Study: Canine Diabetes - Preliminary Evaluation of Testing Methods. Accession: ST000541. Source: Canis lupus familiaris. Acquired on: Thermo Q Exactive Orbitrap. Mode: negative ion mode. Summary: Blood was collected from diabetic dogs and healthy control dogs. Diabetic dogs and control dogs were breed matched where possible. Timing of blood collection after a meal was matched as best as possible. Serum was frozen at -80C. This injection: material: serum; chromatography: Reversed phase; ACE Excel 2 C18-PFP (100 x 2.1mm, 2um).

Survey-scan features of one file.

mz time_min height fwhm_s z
144.9916 1.47 9.1e4 12 -
88.8985 1.47 5.3e4 3 -
132.0666 1.48 5.3e4 5 -
89.0095 1.50 2.1e5 24 -
197.8079 1.50 1.5e5 5 -
198.9363 1.50 1.2e5 55 -
257.8189 1.50 1.0e5 5 -
255.8221 1.50 9.9e4 5 -
199.8050 1.50 7.8e4 5 -
204.9795 1.51 1.3e5 19 -
195.8109 1.51 1.2e5 5 -
164.9567 1.51 4.5e4 30 -
190.9284 1.52 2.3e5 55 -
124.0075 1.52 4.0e4 3 -
135.0122 1.54 7.1e4 5 -
259.0069 1.54 6.7e4 4 -
208.9170 1.54 6.1e4 31 -
284.9177 1.54 4.9e4 17 -
215.0174 1.54 4.3e4 4 -
210.9719 1.55 4.3e4 2 -
100.9878 1.56 1.8e5 23 -
217.0825 1.56 4.6e4 4 -
347.0729 1.57 2.0e5 5 -
164.9272 1.57 1.8e5 31 -
242.9434 1.57 1.5e5 21 -
134.8654 1.57 1.2e5 30 -
373.0993 1.57 1.0e5 4 -
376.0527 1.57 9.7e4 5 -
140.0463 1.57 9.2e4 4 -
302.0996 1.57 8.1e4 4 -
372.0135 1.57 6.9e4 5 -
178.9774 1.57 6.8e4 29 -
119.0349 1.57 6.7e4 7 -
356.0505 1.57 6.6e4 5 -
413.0433 1.57 6.1e4 4 -
412.0604 1.57 5.2e4 5 -
458.0668 1.57 4.6e4 4 -
418.0191 1.57 4.6e4 5 -
303.0835 1.57 4.4e4 4 -
136.8628 1.57 4.3e4 9 -
138.0308 1.57 4.1e4 8 -
334.0891 1.59 4.5e5 4 -
300.0834 1.59 4.3e5 5 1
408.0890 1.59 3.8e5 5 1
390.0788 1.59 3.8e5 5 -
316.0787 1.59 3.6e5 5 1
340.0759 1.59 3.4e5 5 1
430.0713 1.59 3.0e5 5 1
416.0617 1.59 2.7e5 5 1
545.1845 1.59 2.7e5 3 -
581.1612 1.59 2.5e5 3 1
335.0834 1.59 1.7e5 4 -
440.1423 1.59 1.6e5 4 -
406.1466 1.59 1.6e5 3 -
256.0936 1.59 1.3e5 5 -
573.1799 1.59 1.3e5 3 -
360.0680 1.59 1.2e5 5 -
399.0340 1.59 1.1e5 5 -
270.0734 1.59 1.1e5 4 -
152.9784 1.59 1.0e5 31 -
329.0625 1.59 8.0e4 5 -
659.1791 1.59 8.0e4 3 -
448.0524 1.59 7.8e4 4 -
637.1955 1.59 7.6e4 3 -
88.8993 1.59 7.6e4 8 -
398.0515 1.59 7.2e4 5 -
374.0834 1.59 7.2e4 3 -
406.0732 1.59 6.5e4 5 -
202.0722 1.59 6.5e4 4 -
408.0635 1.59 6.3e4 5 -
438.0438 1.59 5.7e4 5 -
124.0514 1.59 5.5e4 5 -
158.9785 1.59 5.4e4 23 -
258.0727 1.59 5.2e4 3 -
378.0787 1.59 4.9e4 5 -
248.0773 1.59 4.8e4 5 -
109.0403 1.59 4.8e4 5 -
348.0713 1.59 4.6e4 3 -
380.0939 1.59 4.4e4 4 -
620.1689 1.59 4.1e4 3 -
444.0574 1.59 4.0e4 5 -
248.9601 1.59 3.8e4 12 -
125.0355 1.59 3.7e4 4 -
178.9490 1.59 3.7e4 15 -
224.9716 1.59 3.7e4 5 -
402.0477 1.59 3.7e4 3 -
123.0564 1.60 3.0e5 5 -
402.1151 1.60 2.9e5 3 -
167.0461 1.60 1.8e5 5 -
132.8679 1.60 1.4e5 38 -
121.0407 1.60 7.9e4 5 -
191.0197 1.60 7.5e4 6 -
235.0335 1.60 6.1e4 4 -
257.0418 1.60 4.9e4 4 -
201.0387 1.60 4.9e4 5 -
144.0777 1.60 4.8e4 4 -
304.0781 1.60 4.1e4 3 -
207.0390 1.60 3.8e4 3 -
304.9139 1.60 3.8e4 18 -
242.0782 1.62 3.3e5 4 1
